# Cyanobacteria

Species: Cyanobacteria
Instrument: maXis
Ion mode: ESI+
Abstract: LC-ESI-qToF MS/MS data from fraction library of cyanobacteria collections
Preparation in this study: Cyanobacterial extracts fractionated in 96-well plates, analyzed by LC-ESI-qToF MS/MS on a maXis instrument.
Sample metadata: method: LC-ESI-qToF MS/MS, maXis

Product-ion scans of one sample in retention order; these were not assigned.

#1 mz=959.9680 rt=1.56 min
mz,intensity
203.029,9
279.198,8
487.401,7
649.126,8
693.335,7
747.693,9
802.044,7
804.306,10
866.695,7
874.641,7
879.633,10
921.975,7
957.014,10
959.962,100

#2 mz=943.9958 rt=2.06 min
mz,intensity
288.929,5
312.141,5
400.011,5
413.286,6
433.859,4
640.147,5
751.966,5
815.697,7
837.382,5
841.719,5
847.989,7
879.138,6
940.969,5
943.992,100

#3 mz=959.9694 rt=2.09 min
mz,intensity
107.964,7
333.137,6
441.282,6
445.813,6
458.356,5
681.807,5
687.196,5
784.923,5
798.722,7
850.721,6
868.084,6
885.664,6
957.988,6
959.963,100

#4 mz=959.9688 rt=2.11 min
mz,intensity
209.082,7
461.330,7
524.803,7
584.828,7
586.740,9
613.658,8
713.892,7
715.792,7
758.853,9
777.136,6
808.313,6
824.777,8
864.652,9
959.966,100

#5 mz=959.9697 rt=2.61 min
mz,intensity
193.081,6
464.340,9
501.563,7
691.497,8
717.705,7
721.346,8
731.710,8
748.276,7
862.079,6
879.628,8
882.144,7
883.676,6
950.996,11
959.968,100

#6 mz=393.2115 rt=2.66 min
mz,intensity
123.082,4
149.024,16
150.030,5
167.033,11
167.077,5
197.115,4
240.018,4
268.016,4
296.056,4
298.985,5
314.881,5
371.086,4
391.144,6
393.210,100

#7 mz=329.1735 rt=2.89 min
mz,intensity
121.063,8
142.158,6
159.116,6
197.036,6
220.011,6
220.081,7
251.123,17
269.154,7
271.169,8
272.174,9
282.069,6
287.089,8
327.150,11
329.173,100

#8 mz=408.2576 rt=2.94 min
mz,intensity
139.057,5
237.081,5
255.119,6
265.098,5
329.174,31
372.235,42
373.239,15
388.229,6
390.246,100
391.249,44
392.242,13
405.220,6
406.240,13
408.255,56

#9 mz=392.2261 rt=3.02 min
mz,intensity
129.068,13
145.100,11
149.024,24
179.099,10
224.106,13
246.093,10
253.238,10
260.175,13
317.147,10
374.214,16
375.221,11
376.221,11
390.196,12
392.224,100

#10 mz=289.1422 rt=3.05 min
mz,intensity
109.101,2
131.090,2
181.107,2
189.122,2
211.108,2
211.145,2
229.118,11
230.124,3
271.168,2
273.181,2
273.219,2
287.127,4
287.201,3
289.141,100

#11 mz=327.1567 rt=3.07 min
mz,intensity
107.050,10
139.040,9
161.030,12
172.126,10
187.042,9
191.146,10
197.098,9
209.098,10
247.127,14
251.126,19
275.209,10
279.108,10
325.201,10
327.154,100

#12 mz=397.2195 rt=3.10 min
mz,intensity
151.070,6
167.067,8
167.103,9
231.088,7
235.133,11
237.141,9
249.144,6
319.147,6
351.178,8
352.184,9
379.211,8
395.168,7
395.200,9
397.215,100

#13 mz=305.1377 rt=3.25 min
mz,intensity
133.099,14
144.056,8
145.103,8
161.102,8
177.125,9
207.179,13
211.119,10
220.935,8
229.130,9
247.128,19
253.168,8
267.130,8
303.148,8
305.138,100

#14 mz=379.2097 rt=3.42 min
mz,intensity
137.062,10
195.141,11
206.124,11
267.065,12
287.065,10
291.153,10
292.165,13
299.150,11
303.045,23
321.007,12
333.168,13
377.188,12
377.223,16
379.207,100

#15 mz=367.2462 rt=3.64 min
mz,intensity
111.119,8
147.121,8
149.131,8
173.135,13
245.048,8
266.061,7
289.180,8
305.145,8
317.208,9
323.352,8
350.151,9
364.221,10
365.229,64
367.245,100

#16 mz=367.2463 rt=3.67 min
mz,intensity
193.092,2
207.097,6
239.194,3
247.133,2
250.065,2
273.880,2
289.181,3
324.172,2
327.203,2
340.229,2
347.221,3
365.229,36
365.346,2
367.246,100

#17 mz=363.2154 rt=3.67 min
mz,intensity
135.074,7
136.954,7
191.106,8
207.142,8
235.098,8
313.215,7
331.197,9
334.144,7
340.027,7
343.207,7
361.172,8
361.194,11
361.234,10
363.215,100

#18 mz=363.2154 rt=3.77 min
mz,intensity
136.033,6
143.076,6
167.105,9
229.124,6
263.212,7
287.168,9
318.144,6
320.192,6
321.137,7
339.158,6
361.156,9
361.195,7
361.230,9
363.214,100

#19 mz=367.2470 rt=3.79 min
mz,intensity
96.970,5
202.978,5
235.101,5
249.082,6
285.168,10
288.101,5
290.094,4
309.153,4
317.222,5
360.119,5
364.859,5
365.228,15
365.357,4
367.244,100

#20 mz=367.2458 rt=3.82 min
mz,intensity
151.961,5
163.154,5
171.109,5
179.043,5
183.038,5
201.047,7
202.170,5
303.128,6
314.011,5
364.219,7
365.131,7
365.181,8
365.227,15
367.244,100

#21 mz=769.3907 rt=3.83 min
mz,intensity
186.104,3
198.071,3
262.025,3
263.122,3
268.805,4
279.105,3
313.156,3
323.223,3
355.187,21
356.197,5
379.248,3
437.193,100
438.197,18
439.199,5

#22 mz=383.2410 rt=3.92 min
mz,intensity
147.075,10
156.038,15
164.080,7
240.131,20
268.159,6
282.127,7
287.160,6
305.170,10
310.167,7
366.235,7
380.245,8
381.206,20
381.250,12
383.240,100

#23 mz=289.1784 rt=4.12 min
mz,intensity
147.121,6
154.076,6
187.147,7
189.164,10
191.178,10
217.060,10
217.118,20
217.183,6
253.094,9
269.230,8
271.238,10
287.162,22
287.238,19
289.176,100

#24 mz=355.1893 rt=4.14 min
mz,intensity
149.124,2
212.159,3
219.161,2
220.941,3
255.109,3
279.139,2
281.102,2
294.161,3
295.165,2
297.146,3
313.134,3
327.653,2
331.114,2
355.188,100

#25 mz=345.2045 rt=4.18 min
mz,intensity
121.004,27
121.065,21
133.105,22
150.994,17
203.186,23
216.140,20
232.144,20
267.072,20
269.102,18
287.262,23
318.084,25
343.204,42
343.230,28
345.203,100

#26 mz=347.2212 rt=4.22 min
mz,intensity
110.113,8
197.134,7
252.099,7
261.848,7
269.220,7
290.114,8
295.153,6
297.057,8
327.192,7
327.718,7
345.179,7
345.206,21
345.247,15
347.219,100

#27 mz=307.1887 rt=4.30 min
mz,intensity
133.101,14
137.105,10
137.133,16
145.097,10
156.101,12
215.181,10
219.100,11
257.190,18
271.163,10
275.201,26
289.217,13
290.236,10
305.157,19
305.220,100

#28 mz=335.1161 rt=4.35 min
mz,intensity
145.057,8
162.103,9
215.102,12
217.101,8
219.138,8
263.160,35
275.199,8
293.886,8
294.183,8
299.141,17
310.186,8
333.170,11
333.208,11
335.113,100

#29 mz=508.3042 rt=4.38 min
mz,intensity
95.082,9
108.044,10
156.096,9
209.151,9
247.121,10
258.119,9
265.082,9
278.205,9
291.108,11
310.187,9
315.187,10
376.171,9
482.164,9
508.301,100

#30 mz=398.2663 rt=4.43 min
mz,intensity
95.057,6
109.101,22
201.129,7
229.126,17
247.168,6
315.093,6
323.031,13
325.130,9
337.668,6
353.160,6
361.109,6
370.059,6
395.216,8
398.266,100

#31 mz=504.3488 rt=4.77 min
mz,intensity
151.077,6
231.032,6
333.199,9
356.682,6
372.087,6
407.223,6
452.926,6
456.164,7
466.113,6
486.337,100
487.340,24
488.258,6
488.338,10
504.342,11

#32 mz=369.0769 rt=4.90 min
mz,intensity
155.058,7
167.048,7
168.075,9
183.086,7
211.061,8
291.129,8
291.194,32
293.211,9
327.198,8
331.158,9
345.225,11
367.192,8
367.199,8
369.077,100

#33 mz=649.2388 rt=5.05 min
mz,intensity
246.123,1
299.138,16
300.140,3
301.134,5
302.138,2
315.189,1
333.204,2
335.115,100
336.117,13
337.112,52
338.114,9
339.111,9
340.115,1

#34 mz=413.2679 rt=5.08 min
mz,intensity
100.073,6
101.001,8
110.973,6
169.050,6
191.893,6
299.135,21
301.137,10
335.115,100
336.119,21
337.113,51
338.111,14
349.082,11
411.272,7
413.266,7

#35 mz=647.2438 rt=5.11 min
mz,intensity
147.087,4
229.212,3
299.140,16
299.192,3
301.139,8
333.203,7
335.113,100
336.121,17
337.112,60
338.117,7
339.106,11
347.207,4
469.169,4
628.787,4

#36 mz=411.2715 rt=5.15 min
mz,intensity
87.919,11
169.046,21
170.055,15
230.056,11
250.179,22
268.165,27
297.165,14
309.161,17
335.115,12
371.146,15
371.193,11
384.200,11
393.261,14
411.270,100

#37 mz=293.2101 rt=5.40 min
mz,intensity
131.088,4
142.123,7
149.027,4
160.133,12
163.151,4
237.107,4
249.082,5
251.149,4
268.143,4
273.217,10
275.199,5
291.156,6
291.193,5
293.208,100

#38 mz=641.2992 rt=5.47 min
mz,intensity
222.144,6
277.107,7
311.158,6
317.211,9
337.180,6
345.192,7
365.213,6
521.257,7
581.271,27
582.272,13
639.070,7
639.259,8
639.352,8
641.295,100

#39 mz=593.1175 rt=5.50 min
mz,intensity
51.972,10
127.039,10
222.019,17
306.220,9
327.128,12
360.124,12
394.078,18
396.086,14
449.274,9
481.178,9
525.077,10
553.152,10
576.789,9
593.114,100

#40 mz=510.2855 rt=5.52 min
mz,intensity
237.095,16
251.111,12
276.110,9
294.127,17
317.209,14
346.166,29
347.255,9
391.184,9
400.209,17
420.095,9
432.263,10
450.258,20
492.277,10
510.281,100

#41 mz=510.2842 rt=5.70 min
mz,intensity
237.096,24
276.118,6
286.137,7
290.132,5
305.157,11
306.161,6
346.162,16
400.207,34
401.210,6
450.260,6
454.250,7
492.272,12
493.271,7
510.280,100

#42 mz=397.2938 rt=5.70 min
mz,intensity
86.072,8
113.019,22
195.075,8
254.180,10
255.090,8
283.186,10
295.192,8
317.207,41
318.200,9
323.221,12
323.999,8
325.240,8
379.275,9
397.292,100

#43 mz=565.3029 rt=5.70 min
mz,intensity
136.114,6
260.202,6
324.315,6
326.246,9
370.232,7
371.241,8
377.160,6
406.205,7
457.333,6
469.307,24
470.305,6
492.259,6
505.277,6
565.302,100

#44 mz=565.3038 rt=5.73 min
mz,intensity
161.131,3
192.100,5
340.086,3
370.235,6
386.264,4
409.182,4
469.304,12
470.306,7
471.315,4
505.282,8
529.330,6
563.244,4
563.351,4
565.300,100

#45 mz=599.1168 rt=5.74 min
mz,intensity
64.008,8
123.977,9
149.017,8
150.028,8
153.124,11
161.123,9
165.130,10
243.940,9
295.194,9
371.174,9
402.905,10
523.240,10
579.140,12
599.113,100

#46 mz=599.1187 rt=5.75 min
mz,intensity
95.086,4
147.082,5
207.047,5
325.208,5
509.249,5
541.289,5
556.132,5
578.137,5
579.139,12
596.104,4
596.475,5
596.630,6
597.097,4
599.114,100

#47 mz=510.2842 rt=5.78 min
mz,intensity
237.097,34
238.104,6
286.139,11
291.142,7
345.191,9
346.162,43
358.196,8
359.207,13
399.238,6
450.262,11
454.253,9
492.269,18
493.272,7
510.284,100

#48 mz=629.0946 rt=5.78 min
mz,intensity
222.019,72
350.099,15
358.118,10
394.084,85
395.088,19
396.087,17
410.076,38
412.071,17
549.127,11
593.113,33
594.117,15
595.115,22
627.085,11
629.093,100

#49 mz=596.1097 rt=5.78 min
mz,intensity
149.023,8
193.048,7
206.056,4
325.068,8
340.692,5
423.488,4
517.234,4
530.549,4
531.169,4
577.132,100
578.133,30
579.142,15
594.170,4
596.107,4

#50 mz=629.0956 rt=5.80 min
mz,intensity
222.020,9
350.094,2
394.084,16
395.087,6
396.081,6
397.085,2
410.081,3
411.088,2
412.080,3
549.127,3
593.116,11
594.117,4
595.114,5
629.093,100

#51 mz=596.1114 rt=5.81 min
mz,intensity
109.098,4
149.023,12
193.047,8
219.058,4
308.042,4
309.048,4
411.104,5
495.249,5
577.132,100
578.137,30
579.134,12
580.144,8
582.253,4
596.115,9

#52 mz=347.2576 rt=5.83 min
mz,intensity
177.003,14
190.009,49
199.014,16
212.022,15
235.100,14
239.041,16
253.109,15
308.040,38
317.050,51
318.052,22
326.053,54
335.064,33
345.200,15
347.254,100

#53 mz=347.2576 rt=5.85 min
mz,intensity
167.995,19
190.009,11
199.014,11
215.120,8
235.101,8
253.112,8
263.083,7
271.074,18
271.118,9
289.086,8
308.045,13
317.045,11
335.057,7
347.254,100

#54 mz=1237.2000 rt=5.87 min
mz,intensity
313.060,1
593.113,23
594.120,13
595.115,10
596.110,2
629.091,100
630.094,30
631.088,73
632.092,33
632.634,1
633.087,25
634.086,4
635.086,3
1235.196,2

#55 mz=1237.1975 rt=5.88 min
mz,intensity
167.038,3
544.257,2
593.114,18
594.115,8
595.111,7
596.112,5
607.108,5
609.100,4
629.090,100
630.094,30
631.088,60
632.094,18
633.085,29
634.084,4

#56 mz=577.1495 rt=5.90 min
mz,intensity
235.101,75
253.112,34
271.076,67
273.075,18
277.093,18
313.070,37
467.224,23
503.198,100
504.202,20
505.198,70
506.193,17
539.178,26
540.166,20
541.174,19

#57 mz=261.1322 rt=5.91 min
mz,intensity
149.131,12
152.072,8
169.120,10
177.167,9
178.949,8
185.120,9
219.975,8
234.153,9
258.282,9
259.084,8
259.118,10
259.140,11
259.283,11
261.129,100

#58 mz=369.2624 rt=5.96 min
mz,intensity
183.066,14
212.022,7
233.082,6
277.107,6
288.094,7
326.734,10
327.198,9
329.242,100
330.247,23
331.253,6
335.242,6
341.184,6
349.211,7
369.259,17

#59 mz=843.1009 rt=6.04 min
mz,intensity
285.102,21
286.104,15
395.073,74
396.076,23
397.070,38
431.049,100
432.051,25
433.043,95
434.050,32
434.244,23
435.041,46
435.254,16
436.046,26
436.242,13

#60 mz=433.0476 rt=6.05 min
mz,intensity
140.052,15
249.077,9
285.104,46
291.159,12
323.069,9
391.214,18
395.072,62
396.076,26
397.066,46
398.082,9
399.067,22
406.020,12
431.048,100
433.044,95
